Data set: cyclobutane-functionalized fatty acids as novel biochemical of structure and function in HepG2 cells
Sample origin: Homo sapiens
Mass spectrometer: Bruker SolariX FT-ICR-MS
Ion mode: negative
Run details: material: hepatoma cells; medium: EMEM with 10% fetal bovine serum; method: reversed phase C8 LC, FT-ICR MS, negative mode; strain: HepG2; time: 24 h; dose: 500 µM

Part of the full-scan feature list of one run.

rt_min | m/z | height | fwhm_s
25.96 | 865.558 | 1.5e5 | 7
25.97 | 613.493 | 8.1e5 | 9
25.97 | 702.492 | 4.6e5 | 14
25.97 | 590.513 | 1.5e5 | 21
25.99 | 816.600 | 2.0e5 | 11
25.99 | 213.180 | 1.5e5 | 10
26.00 | 639.508 | 2.9e6 | 10
26.00 | 852.553 | 6.8e5 | 90
26.00 | 564.498 | 1.6e5 | 20
26.00 | 1481.978 | 1.6e5 | 11
26.01 | 728.507 | 1.2e6 | 14
26.01 | 255.523 | 7.0e5 | 5
26.01 | 1068.650 | 5.7e5 | 7
26.01 | 917.586 | 2.8e5 | 12
26.03 | 665.522 | 7.9e5 | 11
26.03 | 752.343 | 6.9e5 | 10
26.04 | 246.850 | 4.3e5 | 21
26.04 | 1508.996 | 3.9e5 | 13
26.04 | 740.471 | 1.5e5 | 6
26.06 | 832.574 | 1.5e5 | 43
26.07 | 856.584 | 3.3e5 | 65
26.07 | 609.546 | 2.1e5 | 11
26.07 | 962.649 | 2.0e5 | 16
26.09 | 1507.994 | 4.3e5 | 13
26.13 | 826.538 | 1.4e6 | 82
26.15 | 1052.657 | 1.4e5 | 6
26.16 | 1018.671 | 2.4e5 | 11
26.19 | 1548.025 | 1.8e5 | 24
26.21 | 383.278 | 3.8e5 | 13
26.21 | 1537.023 | 3.4e5 | 14
26.22 | 255.523 | 1.7e6 | 5
26.22 | 1526.042 | 1.9e5 | 34
26.22 | 1470.040 | 1.6e5 | 17
26.24 | 766.521 | 2.7e7 | 20
26.24 | 792.535 | 1.7e6 | 17
26.24 | 834.504 | 5.1e5 | 21
26.24 | 383.264 | 2.4e5 | 16
26.24 | 153.316 | 1.8e5 | 18
26.24 | 1534.942 | 1.7e5 | 8
26.24 | 767.571 | 1.7e5 | 13
26.25 | 1534.012 | 1.9e6 | 12
26.25 | 383.780 | 1.9e5 | 19
26.25 | 1549.028 | 1.8e5 | 24
26.25 | 1279.773 | 1.6e5 | 8
26.27 | 255.523 | 1.7e6 | 7
26.27 | 1560.020 | 2.4e5 | 14
26.27 | 1469.037 | 2.0e5 | 16
26.30 | 829.512 | 1.9e5 | 16
26.31 | 1483.996 | 3.3e5 | 17
26.33 | 1510.010 | 4.2e5 | 23
26.36 | 774.524 | 1.8e5 | 11
26.37 | 247.522 | 5.9e5 | 6
26.37 | 1484.998 | 3.3e5 | 14
26.37 | 691.537 | 2.1e5 | 14
26.39 | 1009.674 | 2.0e5 | 12
26.39 | 818.550 | 1.9e5 | 26
26.39 | 969.687 | 1.7e5 | 27
26.40 | 1194.727 | 3.0e5 | 10
26.40 | 995.701 | 1.5e5 | 24
26.42 | 854.559 | 1.5e5 | 36
26.45 | 1195.730 | 2.8e5 | 7
26.45 | 1010.677 | 1.9e5 | 12
26.45 | 1015.727 | 1.5e5 | 13
26.46 | 717.483 | 1.7e5 | 15
26.48 | 690.493 | 2.9e5 | 17
26.48 | 671.068 | 1.7e5 | 73
26.49 | 1032.685 | 2.0e6 | 8
26.49 | 238.850 | 7.8e5 | 10
26.49 | 1525.034 | 3.2e5 | 20
26.49 | 716.541 | 2.0e5 | 14
26.49 | 986.684 | 1.6e5 | 10
26.51 | 247.522 | 1.8e6 | 12
26.51 | 638.560 | 3.1e5 | 10
26.51 | 1446.040 | 1.8e5 | 22
26.51 | 1704.149 | 1.8e5 | 13
26.52 | 716.508 | 1.2e7 | 17
26.52 | 690.589 | 2.6e5 | 9
26.52 | 358.269 | 2.0e5 | 15
26.52 | 784.491 | 2.0e5 | 19
26.52 | 1730.152 | 1.7e5 | 7
26.54 | 1006.672 | 1.2e6 | 10
26.54 | 1433.984 | 3.5e5 | 12
26.54 | 811.509 | 2.5e5 | 21
26.54 | 664.575 | 2.3e5 | 13
26.54 | 971.703 | 2.3e5 | 39
26.54 | 148.515 | 2.1e5 | 15
26.54 | 1500.019 | 1.7e5 | 13
26.55 | 742.522 | 3.0e7 | 17
26.55 | 1460.003 | 1.5e6 | 13
26.55 | 1486.011 | 1.4e6 | 13
26.55 | 788.525 | 1.4e6 | 33
26.55 | 238.850 | 7.7e5 | 10
26.55 | 247.857 | 7.6e5 | 10
26.55 | 667.538 | 4.4e5 | 8
26.55 | 371.277 | 4.3e5 | 10
26.57 | 1524.030 | 2.5e5 | 22
26.57 | 1532.019 | 2.2e5 | 20
26.57 | 1339.018 | 1.7e5 | 12
26.57 | 247.524 | 1.5e5 | 11
26.58 | 754.521 | 8.9e5 | 17
26.58 | 870.643 | 8.6e5 | 9
26.58 | 371.265 | 2.6e5 | 15
26.58 | 1445.038 | 2.0e5 | 21
26.58 | 716.464 | 1.6e5 | 14
26.60 | 1487.014 | 1.3e6 | 13
26.60 | 789.528 | 7.7e5 | 36
26.60 | 641.524 | 5.3e5 | 12
26.60 | 810.506 | 4.1e5 | 23
26.60 | 1498.008 | 1.8e5 | 22
26.61 | 247.522 | 1.8e6 | 12
26.61 | 668.542 | 2.7e5 | 9
26.61 | 805.514 | 1.7e5 | 18
26.61 | 781.538 | 1.6e5 | 24
26.63 | 844.629 | 4.1e5 | 10
26.63 | 1502.038 | 1.6e5 | 23
26.64 | 780.373 | 8.8e5 | 9
26.64 | 693.553 | 2.5e5 | 8
26.64 | 961.741 | 2.0e5 | 28
26.66 | 780.535 | 3.0e5 | 27
26.66 | 1513.029 | 2.6e5 | 18
26.67 | 1016.692 | 3.8e5 | 6
26.70 | 814.540 | 3.1e5 | 37
26.73 | 990.678 | 8.2e5 | 10
26.75 | 637.576 | 2.4e5 | 10
26.76 | 1023.729 | 4.4e5 | 16
26.76 | 1512.022 | 2.9e5 | 44
26.78 | 997.716 | 7.1e5 | 15
26.78 | 751.530 | 2.1e5 | 20
26.78 | 964.761 | 1.7e5 | 34
26.78 | 815.544 | 1.7e5 | 36
26.81 | 1024.732 | 3.2e5 | 13
26.81 | 749.554 | 2.9e5 | 70
26.81 | 854.649 | 2.6e5 | 10
26.81 | 678.590 | 1.8e5 | 12
26.82 | 828.635 | 4.0e5 | 9
26.84 | 747.531 | 1.6e5 | 46
26.85 | 750.526 | 3.0e5 | 21
26.87 | 748.551 | 1.1e6 | 91
26.87 | 1020.687 | 6.9e5 | 8
26.90 | 747.565 | 1.7e5 | 97
26.90 | 1027.743 | 1.5e5 | 30
26.94 | 919.697 | 1.7e5 | 11
26.96 | 999.732 | 7.1e5 | 12
26.96 | 1025.746 | 3.7e5 | 19
26.96 | 858.643 | 2.5e5 | 10
26.97 | 747.548 | 2.2e6 | 117
26.97 | 857.587 | 1.9e5 | 28
26.99 | 871.619 | 2.4e5 | 9
26.99 | 1007.781 | 2.2e5 | 12
27.00 | 669.553 | 1.6e5 | 21
27.02 | 963.757 | 2.2e5 | 40
27.05 | 1004.692 | 3.3e5 | 10
27.05 | 900.652 | 1.8e5 | 20
27.06 | 692.605 | 1.4e6 | 11
27.06 | 794.550 | 9.4e5 | 23
27.06 | 1013.770 | 2.1e5 | 19
27.06 | 671.067 | 1.4e5 | 34
27.08 | 256.194 | 5.5e5 | 12
27.08 | 836.520 | 3.5e5 | 28
27.08 | 796.557 | 1.8e5 | 13
27.09 | 709.594 | 1.9e5 | 5
27.11 | 842.650 | 2.3e5 | 8
27.12 | 666.590 | 6.5e5 | 11
27.12 | 795.554 | 5.3e5 | 20
27.12 | 1538.043 | 4.4e5 | 14
27.12 | 987.756 | 3.2e5 | 18
27.12 | 695.568 | 1.4e5 | 9
27.14 | 768.536 | 1.2e7 | 19
27.14 | 256.194 | 6.5e5 | 6
27.14 | 756.537 | 5.2e5 | 19
27.14 | 826.087 | 2.7e5 | 250
27.14 | 1196.743 | 1.9e5 | 8
27.14 | 1471.052 | 1.6e5 | 13
27.14 | 831.528 | 1.5e5 | 23
27.15 | 1034.701 | 1.1e6 | 9
27.17 | 1540.050 | 3.4e5 | 13
27.17 | 988.759 | 2.2e5 | 26
27.17 | 837.524 | 2.2e5 | 19
27.17 | 384.286 | 1.7e5 | 15
27.17 | 840.554 | 1.6e5 | 39
27.18 | 808.403 | 9.4e5 | 9
27.18 | 730.523 | 7.6e5 | 31
27.18 | 1014.772 | 1.7e5 | 15
27.20 | 1017.800 | 3.5e5 | 15
27.21 | 827.083 | 1.7e5 | 142
27.23 | 991.786 | 6.7e5 | 26
27.24 | 989.771 | 5.9e5 | 28
27.24 | 925.663 | 1.9e5 | 33
27.26 | 993.794 | 2.4e5 | 17
27.27 | 872.659 | 6.4e5 | 8
27.29 | 990.774 | 4.7e5 | 23
27.29 | 1015.784 | 3.4e5 | 31
27.29 | 747.531 | 1.6e5 | 33
27.30 | 800.465 | 3.0e5 | 74
27.32 | 1018.707 | 3.8e5 | 10
27.33 | 820.565 | 4.0e5 | 16
27.33 | 706.620 | 2.1e5 | 10
27.36 | 1019.711 | 3.0e5 | 9
27.36 | 955.688 | 2.7e5 | 20
27.39 | 901.665 | 4.6e5 | 11
27.41 | 927.678 | 1.1e6 | 14
27.41 | 680.605 | 4.4e5 | 11
27.41 | 801.468 | 1.4e5 | 70
27.42 | 953.692 | 7.7e5 | 13
27.42 | 856.665 | 3.8e5 | 10
27.42 | 899.649 | 3.7e5 | 18
27.42 | 979.707 | 2.6e5 | 20
27.42 | 956.692 | 2.1e5 | 14
27.45 | 992.790 | 4.5e5 | 9
27.45 | 873.634 | 2.3e5 | 10
27.45 | 681.609 | 1.8e5 | 14
27.47 | 961.741 | 3.3e5 | 13
27.47 | 892.707 | 1.4e5 | 24
27.48 | 935.727 | 3.1e5 | 11
27.50 | 865.690 | 1.6e5 | 14
27.51 | 778.529 | 1.5e5 | 19
27.52 | 803.543 | 3.2e5 | 72
27.54 | 891.704 | 2.3e5 | 21
27.56 | 1005.721 | 1.8e5 | 17
27.56 | 782.551 | 1.5e5 | 36
27.61 | 750.511 | 2.0e5 | 67
27.63 | 723.598 | 2.0e5 | 13
27.63 | 921.739 | 1.6e5 | 12
27.66 | 837.436 | 3.8e5 | 11
27.69 | 893.720 | 3.1e5 | 26
27.69 | 917.718 | 1.8e5 | 22
27.70 | 694.620 | 1.2e6 | 11
27.70 | 836.433 | 1.1e6 | 11
27.70 | 776.525 | 1.0e6 | 82
27.70 | 778.530 | 1.8e5 | 43
27.76 | 239.522 | 5.0e5 | 10
27.78 | 959.711 | 2.7e5 | 9
27.79 | 955.708 | 3.2e6 | 10
27.79 | 981.722 | 1.6e6 | 12
27.79 | 929.694 | 1.3e6 | 10
27.79 | 318.594 | 1.8e5 | 11
27.79 | 1629.194 | 1.6e5 | 10
27.82 | 985.725 | 1.5e5 | 12
27.84 | 989.771 | 3.1e5 | 12
27.84 | 1007.735 | 1.8e5 | 22
27.85 | 718.498 | 4.7e5 | 10
27.85 | 946.751 | 2.8e5 | 39
27.87 | 239.522 | 8.7e5 | 6
27.87 | 963.757 | 7.9e5 | 10
27.87 | 937.743 | 3.3e5 | 11
27.88 | 744.511 | 2.1e5 | 23
27.90 | 248.194 | 3.4e5 | 12
27.91 | 770.552 | 1.4e6 | 27
27.91 | 744.520 | 5.1e5 | 24
27.91 | 945.748 | 4.6e5 | 35
27.91 | 1466.041 | 2.9e5 | 17
27.91 | 786.507 | 2.7e5 | 26
27.91 | 894.722 | 2.3e5 | 9
27.91 | 1490.041 | 2.0e5 | 21
27.93 | 720.529 | 1.8e6 | 25
27.93 | 718.487 | 2.8e5 | 22
27.93 | 1404.935 | 1.5e5 | 9
27.94 | 718.507 | 1.2e6 | 14
27.94 | 919.733 | 7.7e5 | 27
27.94 | 1464.034 | 6.2e5 | 16
27.94 | 718.496 | 5.7e5 | 8
27.94 | 719.542 | 5.3e5 | 25
27.94 | 718.479 | 2.2e5 | 12
27.94 | 781.515 | 2.1e5 | 26
27.96 | 971.761 | 3.1e5 | 17
27.96 | 670.073 | 2.6e5 | 25
27.96 | 359.277 | 2.4e5 | 26
27.96 | 1476.031 | 1.6e5 | 8
27.97 | 744.537 | 6.8e6 | 23
27.97 | 248.194 | 3.5e5 | 13
27.99 | 718.523 | 1.7e7 | 26
27.99 | 239.522 | 1.0e6 | 13
27.99 | 1438.015 | 7.9e5 | 16
27.99 | 1465.037 | 6.3e5 | 13
27.99 | 1621.248 | 2.4e5 | 21
27.99 | 969.723 | 1.8e5 | 8
28.00 | 745.524 | 2.5e5 | 25
28.00 | 1647.267 | 1.6e5 | 19
28.00 | 359.265 | 1.4e5 | 24
28.06 | 1622.253 | 2.1e5 | 21
28.06 | 718.571 | 1.8e5 | 21
28.06 | 720.514 | 1.5e5 | 7
28.11 | 802.540 | 6.6e5 | 78
28.12 | 864.462 | 9.0e5 | 10
28.12 | 239.522 | 7.3e5 | 8
28.14 | 959.719 | 1.6e5 | 11
28.15 | 957.724 | 5.4e5 | 10
28.17 | 983.738 | 7.2e5 | 12
28.17 | 1009.751 | 2.8e5 | 15
28.18 | 777.529 | 5.5e5 | 90
28.18 | 796.566 | 2.0e5 | 38
28.18 | 960.724 | 1.5e5 | 7
28.20 | 958.727 | 3.5e5 | 8
28.24 | 973.777 | 8.3e5 | 22
28.24 | 922.752 | 4.7e5 | 22
28.24 | 991.786 | 1.9e5 | 4
28.26 | 947.763 | 1.9e6 | 22
28.29 | 921.749 | 8.0e5 | 22
28.29 | 923.755 | 2.8e5 | 5
28.36 | 904.698 | 1.4e5 | 6
28.38 | 976.793 | 1.5e5 | 13
28.45 | 295.924 | 3.8e5 | 14
28.47 | 887.709 | 6.0e6 | 14
28.51 | 888.713 | 3.7e6 | 14
28.51 | 296.259 | 2.2e5 | 14
28.51 | 887.672 | 2.0e5 | 15
28.58 | 892.492 | 2.6e5 | 6
28.60 | 1001.807 | 1.7e5 | 13
28.63 | 975.793 | 4.1e5 | 7
28.64 | 875.710 | 2.0e5 | 10
28.64 | 901.723 | 1.6e5 | 9
28.66 | 949.779 | 3.0e5 | 9
28.67 | 718.523 | 5.2e5 | 24
28.69 | 876.714 | 1.9e5 | 5
28.73 | 748.551 | 3.4e5 | 25
28.75 | 1003.824 | 1.7e5 | 4
28.79 | 747.548 | 8.0e5 | 142
28.81 | 800.465 | 1.6e5 | 23
28.82 | 804.556 | 2.4e5 | 22
28.85 | 766.521 | 1.6e5 | 10
28.88 | 920.522 | 3.3e5 | 10
28.99 | 903.740 | 5.2e5 | 10
28.99 | 929.753 | 2.4e5 | 11
29.02 | 877.725 | 4.6e5 | 7
29.21 | 948.551 | 2.9e5 | 9
29.23 | 957.782 | 1.5e5 | 13
29.30 | 931.769 | 2.6e5 | 10
29.32 | 905.755 | 2.0e5 | 10
29.41 | 1227.982 | 1.8e5 | 17
29.47 | 830.570 | 1.7e5 | 82
29.54 | 976.580 | 2.1e5 | 13
29.71 | 1256.011 | 1.8e5 | 19
29.73 | 1211.953 | 1.9e5 | 10
29.73 | 719.526 | 1.5e5 | 20
29.94 | 800.465 | 1.5e5 | 76
29.97 | 1004.610 | 1.5e5 | 13
30.53 | 798.581 | 1.4e5 | 40
30.62 | 830.570 | 1.7e5 | 85
30.91 | 806.572 | 1.5e5 | 8
30.93 | 805.559 | 1.5e5 | 40
31.14 | 772.567 | 2.0e5 | 43
32.06 | 830.570 | 1.5e5 | 18
32.75 | 844.509 | 1.6e5 | 14
33.09 | 829.557 | 1.5e5 | 27
33.32 | 805.559 | 1.4e5 | 56
34.15 | 776.507 | 1.6e5 | 16
34.29 | 830.570 | 1.5e5 | 48
34.47 | 805.560 | 1.4e5 | 31
34.51 | 776.507 | 1.5e5 | 37
34.59 | 671.067 | 1.4e5 | 39
34.66 | 777.529 | 8.8e5 | 835
34.72 | 829.557 | 1.8e5 | 45
34.72 | 806.571 | 1.4e5 | 67
35.02 | 804.558 | 1.8e5 | 77
35.14 | 804.542 | 1.4e5 | 27
35.20 | 793.515 | 2.5e5 | 117
35.46 | 776.507 | 1.6e5 | 6
35.68 | 819.529 | 1.6e5 | 31
35.93 | 776.507 | 1.5e5 | 17
35.98 | 776.544 | 1.5e5 | 200
36.31 | 819.529 | 1.5e5 | 33
37.01 | 776.507 | 1.6e5 | 37
37.38 | 844.509 | 1.9e5 | 40
37.40 | 776.544 | 1.5e5 | 83
37.76 | 778.531 | 2.7e5 | 84
38.06 | 804.558 | 1.5e5 | 123
38.25 | 827.083 | 1.7e5 | 19
38.31 | 776.507 | 1.5e5 | 18
38.70 | 751.514 | 2.3e5 | 127
38.97 | 1395.868 | 1.6e5 | 32
39.39 | 671.067 | 1.6e5 | 24
39.75 | 750.511 | 4.4e5 | 582
40.18 | 803.543 | 5.1e5 | 910
40.19 | 870.523 | 1.5e5 | 23
40.37 | 776.506 | 1.5e5 | 22
40.64 | 804.543 | 1.5e5 | 31
40.67 | 1449.910 | 1.7e5 | 27
41.05 | 1449.912 | 1.6e5 | 60
41.12 | 870.523 | 1.4e5 | 22
41.20 | 1423.898 | 2.9e5 | 73
41.59 | 1424.901 | 2.5e5 | 80
41.68 | 806.571 | 1.9e5 | 35
41.68 | 671.068 | 1.5e5 | 94
41.74 | 1397.884 | 3.4e5 | 65
41.86 | 1371.873 | 2.2e5 | 66
41.98 | 1399.890 | 1.6e5 | 56
42.04 | 1398.887 | 2.8e5 | 74
42.07 | 1372.876 | 1.8e5 | 43
42.26 | 827.082 | 1.5e5 | 48
42.60 | 1399.891 | 1.6e5 | 44
43.29 | 870.523 | 1.4e5 | 22
43.34 | 1425.909 | 1.5e5 | 14
43.49 | 747.548 | 1.6e5 | 19
43.61 | 1451.929 | 1.5e5 | 9
43.70 | 793.515 | 1.5e5 | 58
43.87 | 854.568 | 1.7e5 | 12
44.52 | 671.067 | 1.7e5 | 67
44.74 | 807.574 | 1.5e5 | 30
44.85 | 1452.931 | 2.3e5 | 83
44.95 | 1451.927 | 2.4e5 | 111
